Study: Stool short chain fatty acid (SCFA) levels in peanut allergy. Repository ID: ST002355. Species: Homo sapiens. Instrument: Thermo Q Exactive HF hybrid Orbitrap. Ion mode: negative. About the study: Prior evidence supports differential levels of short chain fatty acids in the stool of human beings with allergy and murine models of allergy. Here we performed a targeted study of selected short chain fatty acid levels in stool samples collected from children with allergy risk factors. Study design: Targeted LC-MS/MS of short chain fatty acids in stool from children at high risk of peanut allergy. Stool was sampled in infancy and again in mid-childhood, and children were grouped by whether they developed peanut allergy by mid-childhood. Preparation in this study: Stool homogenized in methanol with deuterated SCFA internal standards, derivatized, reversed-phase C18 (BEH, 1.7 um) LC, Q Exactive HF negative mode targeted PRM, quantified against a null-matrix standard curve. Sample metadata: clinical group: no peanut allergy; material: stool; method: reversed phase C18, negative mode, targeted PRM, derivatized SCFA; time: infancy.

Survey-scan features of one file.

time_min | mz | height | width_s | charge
6.34 | 252.0990 | 2.1e4 | 4 | -
6.34 | 287.0789 | 1.8e4 | 2 | -
6.34 | 398.1345 | 1.2e4 | 3 | -
6.34 | 365.8894 | 5.2e3 | 6 | -
6.34 | 210.9622 | 3.8e3 | 5 | -
6.34 | 315.8641 | 5.2e3 | 20 | -
6.34 | 226.0696 | 4.3e3 | 6 | -
6.35 | 325.9068 | 4.7e3 | 8 | -
6.35 | 198.9661 | 4.2e3 | 9 | -
6.35 | 237.1073 | 4.0e3 | 5 | -
6.35 | 366.0921 | 1.1e4 | 4 | -
6.35 | 160.9147 | 3.9e3 | 13 | -
6.36 | 282.0734 | 1.3e4 | 3 | -
6.36 | 393.1034 | 1.1e4 | 3 | -
6.36 | 190.9041 | 4.1e3 | 15 | -
6.36 | 321.9119 | 4.1e3 | 5 | -
6.36 | 155.9306 | 3.8e3 | 5 | -
6.36 | 279.1101 | 1.0e4 | 3 | -
6.36 | 208.9732 | 4.0e3 | 9 | -
6.37 | 204.9664 | 4.3e3 | 5 | -
6.37 | 396.0665 | 3.8e3 | 2 | -
6.38 | 316.8877 | 3.8e3 | 9 | -
6.38 | 337.1158 | 3.9e3 | 2 | -
6.39 | 222.9835 | 6.7e3 | 61 | -
6.39 | 212.0198 | 4.8e3 | 17 | -
6.39 | 200.1288 | 3.8e3 | 12 | -
6.39 | 442.8944 | 9.7e3 | 38 | -
6.39 | 235.9897 | 9.2e3 | 4 | -
6.39 | 174.9963 | 7.0e3 | 5 | -
6.39 | 249.0306 | 6.2e3 | 5 | -
6.39 | 181.0158 | 5.5e3 | 4 | -
6.39 | 278.0785 | 4.8e3 | 4 | -
6.39 | 340.8865 | 3.9e3 | 4 | -
6.40 | 227.0382 | 5.3e3 | 10 | -
6.40 | 219.9310 | 4.8e3 | 22 | -
6.40 | 252.0263 | 4.5e3 | 5 | -
6.40 | 244.9603 | 4.1e3 | 5 | -
6.40 | 298.8876 | 4.1e3 | 8 | -
6.40 | 377.8579 | 3.9e3 | 4 | -
6.40 | 198.9661 | 4.8e3 | 27 | -
6.40 | 171.0193 | 4.5e3 | 6 | -
6.40 | 157.0862 | 5.3e3 | 64 | -
6.40 | 334.0660 | 5.1e3 | 2 | -
6.41 | 255.8222 | 4.2e3 | 5 | -
6.41 | 334.0297 | 6.5e3 | 3 | -
6.41 | 207.9185 | 6.1e3 | 10 | -
6.41 | 169.0863 | 4.4e3 | 4 | -
6.41 | 255.8818 | 4.1e3 | 21 | -
6.42 | 248.8910 | 6.7e3 | 3 | -
6.42 | 155.0454 | 4.7e3 | 29 | -
6.42 | 254.9058 | 4.5e3 | 26 | -
6.42 | 332.9324 | 4.1e3 | 18 | -
6.42 | 293.1035 | 5.1e3 | 2 | -
6.42 | 226.9003 | 4.4e3 | 11 | -
6.42 | 439.0910 | 4.0e3 | 2 | -
6.43 | 402.8992 | 4.1e3 | 11 | -
6.43 | 213.9823 | 3.9e3 | 4 | -
6.43 | 224.0675 | 7.2e3 | 3 | -
6.43 | 218.9701 | 4.5e3 | 11 | -
6.43 | 268.0943 | 3.8e3 | 2 | -
6.44 | 235.9904 | 8.9e3 | 3 | -
6.44 | 174.9965 | 7.4e3 | 3 | -
6.44 | 181.0157 | 5.5e3 | 3 | -
6.44 | 489.8714 | 4.6e3 | 10 | -
6.44 | 198.0461 | 4.6e3 | 10 | -
6.44 | 289.8905 | 4.1e3 | 22 | -
6.44 | 226.0696 | 4.1e3 | 14 | -
6.44 | 339.1003 | 3.8e3 | 2 | -
6.44 | 370.8868 | 7.3e3 | 20 | -
6.44 | 249.0302 | 6.7e3 | 3 | -
6.44 | 248.9096 | 6.2e3 | 58 | -
6.44 | 196.8943 | 4.9e3 | 33 | -
6.44 | 438.8743 | 4.6e3 | 13 | -
6.44 | 298.9438 | 3.9e3 | 3 | -
6.44 | 159.8860 | 3.9e3 | 3 | -
6.44 | 178.9207 | 3.7e3 | 4 | -
6.45 | 298.1048 | 6.0e3 | 2 | -
6.46 | 166.9261 | 7.3e3 | 27 | -
6.46 | 360.0455 | 1.7e4 | 3 | -
6.46 | 412.0979 | 7.7e3 | 3 | -
6.46 | 316.8750 | 5.1e3 | 9 | -
6.46 | 356.8882 | 4.9e3 | 18 | -
6.46 | 166.0138 | 4.7e3 | 20 | -
6.47 | 285.0805 | 1.2e4 | 16 | -
6.47 | 235.9918 | 7.4e3 | 2 | -
6.47 | 208.9606 | 3.7e3 | 10 | -
6.48 | 181.0165 | 4.9e3 | 3 | -
6.48 | 422.0824 | 6.1e3 | 2 | -
6.48 | 308.0892 | 4.9e3 | 3 | -
6.49 | 156.9868 | 4.1e3 | 34 | -
6.49 | 171.0193 | 4.0e3 | 2 | -
6.49 | 237.9076 | 3.8e3 | 13 | -
6.49 | 264.0629 | 2.2e4 | 3 | -
6.50 | 257.1032 | 8.8e3 | 25 | -
6.50 | 174.9961 | 6.6e3 | 6 | -
6.50 | 197.0814 | 4.1e3 | 18 | -
6.50 | 160.9820 | 3.7e3 | 11 | -
6.50 | 378.0559 | 1.2e4 | 4 | -
6.50 | 157.8713 | 6.6e3 | 4 | -
6.50 | 333.0456 | 4.7e3 | 4 | -
